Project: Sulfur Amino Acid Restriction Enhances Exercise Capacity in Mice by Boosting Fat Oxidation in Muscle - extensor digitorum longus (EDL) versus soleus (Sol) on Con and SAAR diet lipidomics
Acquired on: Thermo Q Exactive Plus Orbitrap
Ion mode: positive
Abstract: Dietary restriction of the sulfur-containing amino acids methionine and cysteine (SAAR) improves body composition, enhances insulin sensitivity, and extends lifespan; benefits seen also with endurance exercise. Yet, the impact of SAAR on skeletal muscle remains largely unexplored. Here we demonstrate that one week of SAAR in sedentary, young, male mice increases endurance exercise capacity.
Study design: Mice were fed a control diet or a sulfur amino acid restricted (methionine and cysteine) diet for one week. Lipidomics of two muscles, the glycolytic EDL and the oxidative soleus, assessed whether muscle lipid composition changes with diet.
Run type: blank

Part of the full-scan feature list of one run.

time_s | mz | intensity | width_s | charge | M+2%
343 | 318.264 | 1.6e5 | 29 | 1 | -
348 | 374.253 | 1.3e5 | 84 | - | -
348 | 399.163 | 4.3e4 | 31 | - | -
348 | 469.205 | 2.7e4 | 20 | - | -
348 | 309.131 | 2.5e4 | 11 | - | -
349 | 341.157 | 8.7e4 | 62 | - | -
349 | 385.222 | 5.3e4 | 33 | - | -
349 | 443.226 | 2.5e4 | 14 | - | -
351 | 394.208 | 1.2e5 | 43 | - | -
351 | 364.197 | 6.1e4 | 23 | - | -
352 | 323.146 | 6.2e4 | 46 | - | -
354 | 369.188 | 6.2e4 | 33 | - | -
354 | 370.258 | 4.7e4 | 38 | - | -
354 | 524.343 | 3.9e4 | 23 | - | -
354 | 353.157 | 3.1e4 | 22 | - | -
355 | 425.214 | 1.4e5 | 42 | - | -
357 | 376.188 | 6.6e4 | 33 | - | -
357 | 496.312 | 3.8e4 | 12 | - | -
358 | 511.251 | 6.2e4 | 45 | - | -
360 | 493.284 | 3.6e4 | 15 | - | -
361 | 422.274 | 1.5e5 | 59 | - | -
361 | 261.109 | 1.5e5 | 15 | - | -
361 | 510.291 | 9.6e4 | 35 | - | -
361 | 464.249 | 8.7e4 | 59 | - | -
361 | 422.238 | 8.5e4 | 60 | - | -
361 | 399.198 | 6.2e4 | 35 | - | -
361 | 404.300 | 3.7e4 | 29 | - | -
361 | 537.915 | 3.4e4 | 34 | - | -
363 | 346.295 | 6.9e4 | 27 | - | -
363 | 414.248 | 5.7e4 | 47 | - | -
363 | 348.238 | 5.4e4 | 39 | - | -
363 | 400.233 | 3.3e4 | 29 | - | -
364 | 467.225 | 3.5e4 | 18 | - | -
366 | 522.291 | 1.3e5 | 73 | - | -
366 | 377.180 | 9.0e4 | 47 | - | -
366 | 447.314 | 3.5e4 | 20 | - | -
367 | 358.177 | 1.1e5 | 52 | - | -
367 | 332.206 | 6.6e4 | 25 | - | -
367 | 381.188 | 6.4e4 | 45 | - | -
367 | 513.267 | 6.2e4 | 37 | - | -
367 | 400.181 | 5.7e4 | 26 | - | -
367 | 381.226 | 4.1e4 | 7 | - | -
367 | 549.311 | 3.8e4 | 16 | - | -
369 | 535.367 | 5.2e4 | 24 | - | -
369 | 345.190 | 5.2e4 | 9 | - | -
369 | 452.285 | 5.1e4 | 21 | - | -
369 | 362.181 | 4.9e4 | 6 | - | -
369 | 494.332 | 4.1e4 | 27 | - | -
370 | 416.264 | 1.8e5 | 60 | - | -
370 | 564.301 | 1.7e5 | 31 | - | -
370 | 463.217 | 1.6e5 | 34 | - | -
370 | 485.199 | 1.1e5 | 36 | - | -
370 | 520.275 | 7.0e4 | 54 | - | -
370 | 453.209 | 5.8e4 | 33 | - | -
370 | 397.221 | 4.4e4 | 30 | - | -
372 | 488.285 | 1.4e5 | 68 | - | -
372 | 638.338 | 7.6e4 | 39 | - | -
372 | 466.301 | 6.8e4 | 30 | - | -
372 | 428.264 | 6.2e4 | 45 | - | -
372 | 409.219 | 5.6e4 | 44 | - | -
372 | 426.285 | 5.1e4 | 41 | - | -
372 | 339.216 | 5.0e4 | 10 | - | -
373 | 530.332 | 1.9e5 | 80 | - | -
373 | 506.259 | 9.9e4 | 27 | - | -
373 | 638.301 | 9.5e4 | 28 | - | -
373 | 457.241 | 4.7e4 | 36 | - | -
373 | 497.272 | 4.4e4 | 30 | - | -
375 | 549.254 | 2.0e5 | 30 | 1 | -
375 | 367.172 | 1.9e5 | 24 | - | -
375 | 376.232 | 1.4e5 | 77 | - | -
375 | 490.264 | 1.3e5 | 61 | - | -
375 | 360.237 | 1.2e5 | 95 | - | -
375 | 383.167 | 9.5e4 | 15 | - | -
375 | 419.238 | 9.4e4 | 9 | - | -
375 | 483.256 | 8.9e4 | 63 | - | -
375 | 460.254 | 7.4e4 | 51 | - | -
375 | 423.198 | 6.9e4 | 39 | - | -
375 | 560.306 | 6.1e4 | 57 | - | -
375 | 439.230 | 5.9e4 | 50 | - | -
375 | 621.367 | 5.4e4 | 15 | - | -
375 | 404.300 | 5.0e4 | 10 | - | -
375 | 568.333 | 4.0e4 | 35 | - | -
376 | 520.347 | 1.5e5 | 108 | - | -
376 | 526.286 | 1.4e5 | 21 | - | -
376 | 572.342 | 9.8e4 | 80 | - | -
376 | 582.348 | 8.6e4 | 30 | - | -
376 | 554.317 | 8.2e4 | 19 | - | -
376 | 480.316 | 7.1e4 | 60 | - | -
376 | 466.265 | 6.7e4 | 51 | - | -
376 | 438.269 | 5.8e4 | 16 | - | -
376 | 541.298 | 5.2e4 | 18 | - | -
376 | 384.274 | 4.1e4 | 28 | - | -
378 | 500.321 | 1.8e5 | 81 | - | -
378 | 436.232 | 1.4e5 | 25 | - | -
378 | 536.342 | 1.3e5 | 58 | - | -
378 | 442.151 | 8.5e4 | 9 | - | -
378 | 531.241 | 6.5e4 | 13 | - | -
378 | 647.384 | 6.3e4 | 30 | - | -
378 | 495.256 | 4.9e4 | 42 | - | -
378 | 547.331 | 4.8e4 | 10 | - | -
379 | 620.363 | 1.9e5 | 79 | - | -
379 | 724.338 | 1.4e5 | 21 | 1 | -
379 | 420.222 | 8.3e4 | 53 | - | -
381 | 474.269 | 1.1e5 | 76 | - | -
381 | 442.337 | 1.0e5 | 42 | - | -
381 | 341.232 | 8.6e4 | 10 | - | -
381 | 390.284 | 7.6e4 | 52 | - | -
381 | 651.378 | 6.7e4 | 25 | - | -
381 | 455.225 | 6.3e4 | 57 | - | -
381 | 408.259 | 6.2e4 | 58 | - | -
381 | 519.300 | 5.6e4 | 15 | - | -
381 | 498.306 | 5.3e4 | 43 | - | -
382 | 478.300 | 2.0e5 | 64 | - | -
382 | 546.327 | 1.9e5 | 78 | - | -
382 | 602.353 | 1.9e5 | 50 | 1 | -
382 | 524.306 | 1.0e5 | 31 | - | -
382 | 552.338 | 9.8e4 | 43 | - | -
382 | 470.311 | 9.4e4 | 77 | - | -
382 | 666.405 | 8.6e4 | 60 | - | -
382 | 497.235 | 7.4e4 | 54 | - | -
382 | 596.364 | 7.0e4 | 42 | - | -
382 | 441.246 | 6.6e4 | 46 | - | -
382 | 398.289 | 6.4e4 | 48 | - | -
382 | 610.343 | 6.4e4 | 37 | - | -
382 | 610.379 | 5.2e4 | 13 | - | -
382 | 501.325 | 5.1e4 | 27 | - | -
384 | 494.296 | 1.7e5 | 71 | - | -
384 | 502.301 | 1.5e5 | 71 | - | -
384 | 694.363 | 1.3e5 | 31 | - | -
384 | 472.290 | 1.3e5 | 79 | - | -
384 | 534.289 | 1.1e5 | 65 | - | -
384 | 378.248 | 9.9e4 | 37 | - | -
384 | 444.259 | 8.4e4 | 58 | - | -
384 | 724.374 | 8.4e4 | 15 | - | -
384 | 574.322 | 7.6e4 | 49 | - | -
384 | 673.245 | 6.6e4 | 12 | - | -
384 | 431.190 | 6.3e4 | 19 | - | -
384 | 447.314 | 4.9e4 | 7 | - | -
385 | 608.364 | 1.9e5 | 53 | 1 | -
385 | 521.315 | 6.6e4 | 46 | - | -
385 | 311.269 | 6.2e4 | 25 | - | -
385 | 358.258 | 5.5e4 | 45 | - | -
387 | 548.306 | 2.0e5 | 70 | - | -
387 | 646.379 | 1.9e5 | 68 | - | -
387 | 402.284 | 1.6e5 | 82 | - | -
387 | 486.306 | 1.5e5 | 65 | - | -
387 | 558.327 | 1.5e5 | 50 | - | -
387 | 635.290 | 1.5e5 | 18 | - | -
387 | 514.301 | 1.3e5 | 54 | - | -
387 | 580.368 | 1.2e5 | 49 | - | -
387 | 580.296 | 1.2e5 | 37 | - | -
387 | 436.290 | 8.5e4 | 74 | - | -
387 | 470.274 | 8.0e4 | 37 | - | -
387 | 386.289 | 7.9e4 | 78 | - | -
387 | 385.221 | 5.6e4 | 13 | - | -
388 | 566.353 | 1.9e5 | 27 | 1 | -
388 | 430.279 | 1.7e5 | 102 | - | -
388 | 594.348 | 1.4e5 | 65 | - | -
388 | 388.269 | 1.3e5 | 99 | - | -
388 | 515.246 | 1.0e5 | 22 | - | -
388 | 302.305 | 9.3e4 | 15 | - | -
388 | 430.243 | 8.9e4 | 51 | - | -
388 | 552.301 | 8.6e4 | 34 | - | -
388 | 544.311 | 8.0e4 | 73 | - | -
388 | 638.374 | 8.0e4 | 58 | - | -
388 | 555.277 | 7.8e4 | 59 | - | -
388 | 546.291 | 6.9e4 | 52 | - | -
390 | 538.322 | 1.9e5 | 22 | - | -
390 | 428.300 | 1.3e5 | 71 | - | -
390 | 453.172 | 8.2e4 | 37 | - | -
390 | 489.325 | 8.1e4 | 56 | - | -
390 | 595.940 | 7.5e4 | 24 | - | -
390 | 542.332 | 6.8e4 | 55 | - | -
391 | 564.373 | 1.7e5 | 61 | - | -
391 | 794.416 | 1.5e5 | 19 | - | -
391 | 434.310 | 1.3e5 | 52 | - | -
391 | 632.363 | 1.1e5 | 78 | - | -
391 | 400.269 | 9.7e4 | 104 | - | -
391 | 442.279 | 8.3e4 | 73 | - | -
391 | 563.362 | 8.3e4 | 78 | - | -
391 | 743.308 | 8.2e4 | 12 | - | -
391 | 606.312 | 7.7e4 | 42 | - | -
391 | 766.384 | 7.7e4 | 10 | - | -
391 | 517.227 | 7.2e4 | 39 | - | -
391 | 565.342 | 6.0e4 | 40 | - | -
391 | 425.252 | 5.5e4 | 12 | - | -
393 | 530.296 | 1.6e5 | 45 | - | -
393 | 499.251 | 1.4e5 | 48 | - | -
393 | 580.332 | 1.3e5 | 62 | - | -
393 | 586.358 | 1.1e5 | 69 | - | -
393 | 576.301 | 9.6e4 | 42 | - | -
393 | 666.332 | 7.6e4 | 24 | - | -
393 | 481.240 | 7.2e4 | 28 | - | -
393 | 250.177 | 7.2e4 | 27 | - | -
393 | 808.432 | 6.4e4 | 18 | - | -
393 | 838.442 | 6.2e4 | 9 | - | -
393 | 571.272 | 6.1e4 | 31 | - | -
393 | 613.319 | 6.0e4 | 43 | - | -
393 | 820.432 | 4.9e4 | 7 | - | -
394 | 618.348 | 1.9e5 | 52 | 1 | -
394 | 266.284 | 1.7e5 | 31 | - | -
394 | 528.316 | 1.1e5 | 47 | - | -
394 | 478.337 | 7.7e4 | 52 | - | -
394 | 752.441 | 6.8e4 | 52 | - | -
394 | 440.300 | 6.2e4 | 58 | - | -
394 | 404.300 | 6.1e4 | 7 | - | -
394 | 692.348 | 5.9e4 | 9 | - | -
394 | 291.195 | 5.7e4 | 53 | - | -
394 | 622.415 | 5.6e4 | 15 | - | -
396 | 532.311 | 2.0e5 | 81 | - | -
396 | 560.342 | 2.0e5 | 78 | - | -
396 | 634.379 | 1.8e5 | 68 | 1 | -
396 | 618.384 | 1.7e5 | 76 | - | -
396 | 476.248 | 1.7e5 | 43 | - | -
396 | 364.232 | 1.7e5 | 21 | - | -
396 | 486.342 | 1.6e5 | 94 | - | -
396 | 406.279 | 1.4e5 | 55 | - | -
396 | 604.405 | 1.3e5 | 75 | - | -
396 | 650.410 | 1.2e5 | 59 | - | -
396 | 414.284 | 1.2e5 | 86 | - | -
396 | 528.353 | 1.2e5 | 75 | - | -
396 | 404.242 | 1.2e5 | 24 | - | -
396 | 616.368 | 1.1e5 | 68 | - | -
396 | 708.415 | 9.4e4 | 54 | - | -
396 | 277.140 | 9.2e4 | 10 | - | -
396 | 556.347 | 8.4e4 | 65 | - | -
396 | 628.404 | 7.7e4 | 63 | - | -
396 | 624.394 | 7.5e4 | 31 | - | -
396 | 638.410 | 6.2e4 | 25 | - | -
397 | 572.399 | 1.5e5 | 33 | - | -
397 | 690.405 | 1.4e5 | 76 | - | -
397 | 634.415 | 1.2e5 | 69 | - | -
397 | 662.374 | 1.2e5 | 68 | - | -
397 | 386.253 | 1.2e5 | 76 | - | -
397 | 484.326 | 1.0e5 | 87 | - | -
397 | 508.347 | 9.5e4 | 40 | - | -
397 | 584.378 | 8.6e4 | 41 | - | -
397 | 283.190 | 7.5e4 | 66 | - | -
397 | 702.404 | 6.4e4 | 30 | - | -
397 | 367.210 | 5.8e4 | 15 | - | -
397 | 409.219 | 5.5e4 | 10 | - | -
399 | 606.348 | 1.7e5 | 73 | - | -
399 | 450.305 | 1.7e5 | 37 | - | -
399 | 416.300 | 1.7e5 | 81 | - | -
399 | 474.342 | 1.7e5 | 94 | - | -
399 | 530.368 | 1.6e5 | 91 | - | -
399 | 704.385 | 1.6e5 | 28 | 1 | -
399 | 392.263 | 1.5e5 | 40 | - | -
399 | 630.384 | 1.2e5 | 75 | - | -
399 | 412.188 | 1.1e5 | 38 | - | -
399 | 464.321 | 1.1e5 | 77 | - | -
399 | 470.347 | 1.0e5 | 82 | - | -
399 | 608.400 | 9.7e4 | 47 | - | -
399 | 588.337 | 9.6e4 | 72 | - | -
399 | 570.363 | 8.1e4 | 82 | - | -
399 | 633.403 | 7.2e4 | 35 | - | -
399 | 557.293 | 5.9e4 | 48 | - | -
399 | 297.169 | 5.7e4 | 25 | - | -
400 | 576.337 | 1.8e5 | 65 | - | -
400 | 544.347 | 1.8e5 | 90 | - | -
400 | 616.405 | 1.5e5 | 72 | - | -
400 | 548.379 | 1.3e5 | 88 | - | -
400 | 660.394 | 1.2e5 | 66 | - | -
400 | 542.368 | 1.2e5 | 75 | - | -
400 | 704.420 | 1.1e5 | 66 | - | -
400 | 680.421 | 1.1e5 | 54 | - | -
400 | 458.274 | 1.1e5 | 79 | - | -
400 | 664.426 | 1.0e5 | 65 | - | -
400 | 690.441 | 1.0e5 | 73 | - | -
400 | 503.340 | 9.5e4 | 57 | - | -
400 | 420.295 | 9.2e4 | 120 | - | -
400 | 662.337 | 8.9e4 | 24 | - | -
400 | 694.436 | 8.9e4 | 44 | - | -
400 | 494.259 | 8.2e4 | 15 | - | -
400 | 539.282 | 7.2e4 | 53 | - | -
400 | 318.299 | 7.1e4 | 9 | - | -
400 | 372.274 | 7.1e4 | 70 | - | -
400 | 724.411 | 6.9e4 | 28 | - | -
400 | 718.400 | 6.8e4 | 37 | - | -
400 | 682.400 | 6.5e4 | 30 | - | -
400 | 732.415 | 6.0e4 | 18 | - | -
400 | 468.331 | 5.5e4 | 19 | - | -
401 | 614.446 | 1.9e5 | 26 | - | -
401 | 674.467 | 1.6e5 | 19 | - | -
401 | 394.242 | 1.4e5 | 13 | - | -
401 | 624.358 | 1.2e5 | 50 | - | -
401 | 706.400 | 1.0e5 | 70 | - | -
401 | 448.326 | 9.5e4 | 52 | - | -
401 | 369.226 | 6.5e4 | 33 | - | -
401 | 658.472 | 5.9e4 | 22 | - | -
403 | 514.337 | 1.7e5 | 65 | - | -
403 | 678.405 | 1.5e5 | 75 | - | -
403 | 578.317 | 1.2e5 | 62 | - | -
403 | 578.389 | 9.0e4 | 76 | - | -
403 | 652.389 | 8.9e4 | 57 | - | -
403 | 776.441 | 7.9e4 | 34 | - | -
403 | 492.352 | 7.3e4 | 81 | - | -
403 | 686.410 | 6.2e4 | 22 | - | -
403 | 716.420 | 5.7e4 | 12 | - | -
404 | 650.374 | 1.8e5 | 69 | - | -
404 | 890.546 | 1.6e5 | 19 | 1 | -
404 | 456.331 | 1.2e5 | 75 | - | -
404 | 694.400 | 1.1e5 | 66 | - | -
404 | 311.221 | 9.1e4 | 82 | - | -
404 | 594.384 | 8.4e4 | 63 | - | -
404 | 484.347 | 8.2e4 | 37 | - | -
404 | 279.093 | 8.1e4 | 15 | - | -
404 | 575.362 | 7.8e4 | 37 | - | -
404 | 325.236 | 6.7e4 | 9 | - | -
404 | 640.353 | 6.1e4 | 18 | - | -
404 | 746.431 | 6.0e4 | 25 | - | -
404 | 662.446 | 5.9e4 | 18 | - | -
404 | 402.320 | 5.2e4 | 13 | - | -
404 | 348.237 | 5.2e4 | 16 | - | -
406 | 518.347 | 1.8e5 | 22 | - | -
406 | 706.436 | 1.4e5 | 62 | - | -
406 | 430.315 | 1.3e5 | 88 | - | -
406 | 734.431 | 1.1e5 | 81 | - | -
406 | 320.279 | 1.1e5 | 16 | - | -
406 | 648.431 | 1.1e5 | 66 | - | -
406 | 533.351 | 1.1e5 | 70 | - | -
406 | 804.509 | 1.0e5 | 26 | - | -
406 | 762.389 | 9.8e4 | 10 | - | -
406 | 600.373 | 9.2e4 | 81 | - | -
406 | 548.270 | 8.9e4 | 28 | - | -
406 | 658.415 | 8.6e4 | 70 | - | -
406 | 806.416 | 7.4e4 | 10 | - | -
406 | 559.366 | 6.6e4 | 15 | - | -
407 | 560.379 | 1.9e5 | 87 | - | -
407 | 288.135 | 1.8e5 | 7 | - | -
407 | 377.195 | 1.7e5 | 26 | - | -
407 | 620.399 | 1.6e5 | 65 | 1 | -
407 | 732.509 | 1.3e5 | 13 | - | -
407 | 676.426 | 1.2e5 | 81 | - | -
407 | 680.384 | 1.0e5 | 78 | - | -
407 | 456.295 | 9.1e4 | 80 | - | -
407 | 505.320 | 8.7e4 | 75 | - | -
407 | 620.325 | 7.5e4 | 9 | - | -
407 | 491.340 | 7.1e4 | 76 | - | -
407 | 780.436 | 6.5e4 | 23 | - | -
409 | 621.417 | 2.0e5 | 23 | - | -
409 | 423.177 | 1.4e5 | 23 | - | -
409 | 660.488 | 1.4e5 | 25 | - | -
409 | 313.237 | 1.3e5 | 19 | - | -
409 | 346.309 | 1.2e5 | 25 | - | -
409 | 676.389 | 1.2e5 | 68 | - | -
409 | 778.457 | 1.0e5 | 85 | - | -
409 | 498.342 | 9.3e4 | 87 | - | -
409 | 446.253 | 7.9e4 | 19 | - | -
409 | 312.325 | 7.3e4 | 24 | - | -
409 | 764.477 | 6.1e4 | 16 | - | -
410 | 558.363 | 2.0e5 | 70 | - | -
410 | 472.326 | 1.9e5 | 82 | - | -
410 | 662.410 | 1.6e5 | 66 | 1 | -
410 | 636.394 | 1.5e5 | 68 | - | -
410 | 722.431 | 1.4e5 | 56 | - | -
410 | 518.368 | 1.4e5 | 72 | - | -
410 | 646.415 | 1.3e5 | 82 | - | -
410 | 320.206 | 1.2e5 | 7 | - | -
410 | 358.294 | 1.1e5 | 48 | - | -
410 | 614.389 | 1.1e5 | 79 | - | -
410 | 414.321 | 9.8e4 | 94 | - | -
410 | 764.441 | 9.0e4 | 62 | - | -
410 | 412.341 | 8.5e4 | 26 | - | -
410 | 512.321 | 6.4e4 | 66 | - | -
410 | 384.310 | 6.3e4 | 23 | - | -
410 | 540.352 | 5.8e4 | 15 | - | -
410 | 696.416 | 5.7e4 | 26 | - | -
412 | 592.332 | 1.8e5 | 63 | - | -
412 | 267.195 | 1.7e5 | 80 | - | -
412 | 340.356 | 1.3e5 | 28 | - | -
412 | 285.290 | 1.2e5 | 13 | - | -
412 | 674.410 | 1.1e5 | 69 | - | -
412 | 718.436 | 9.2e4 | 76 | - | -
412 | 686.466 | 8.7e4 | 9 | - | -
412 | 736.447 | 8.7e4 | 72 | - | -
412 | 750.426 | 8.6e4 | 57 | - | -
412 | 702.441 | 8.4e4 | 63 | - | -
412 | 386.325 | 7.7e4 | 16 | - | -
412 | 780.473 | 7.7e4 | 23 | - | -
412 | 732.452 | 7.5e4 | 64 | - | -
412 | 822.483 | 7.2e4 | 46 | - | -
412 | 385.221 | 6.8e4 | 16 | - | -
412 | 422.253 | 6.5e4 | 16 | - | -
412 | 598.394 | 6.4e4 | 32 | - | -
413 | 622.379 | 1.8e5 | 59 | - | -
413 | 512.358 | 8.9e4 | 60 | - | -
413 | 674.447 | 8.4e4 | 75 | - | -
413 | 517.356 | 8.3e4 | 38 | - | -
413 | 744.451 | 8.2e4 | 20 | - | -
413 | 700.425 | 7.8e4 | 26 | - | -
413 | 716.456 | 6.7e4 | 6 | - | -
413 | 683.317 | 5.8e4 | 6 | - | -
413 | 271.274 | 5.3e4 | 6 | - | -
415 | 388.322 | 1.5e5 | 20 | - | -
415 | 614.410 | 1.1e5 | 19 | - | -
415 | 688.425 | 1.0e5 | 67 | - | -
415 | 547.367 | 8.1e4 | 50 | - | -
415 | 628.462 | 8.0e4 | 19 | - | -
415 | 676.484 | 8.0e4 | 16 | - | -
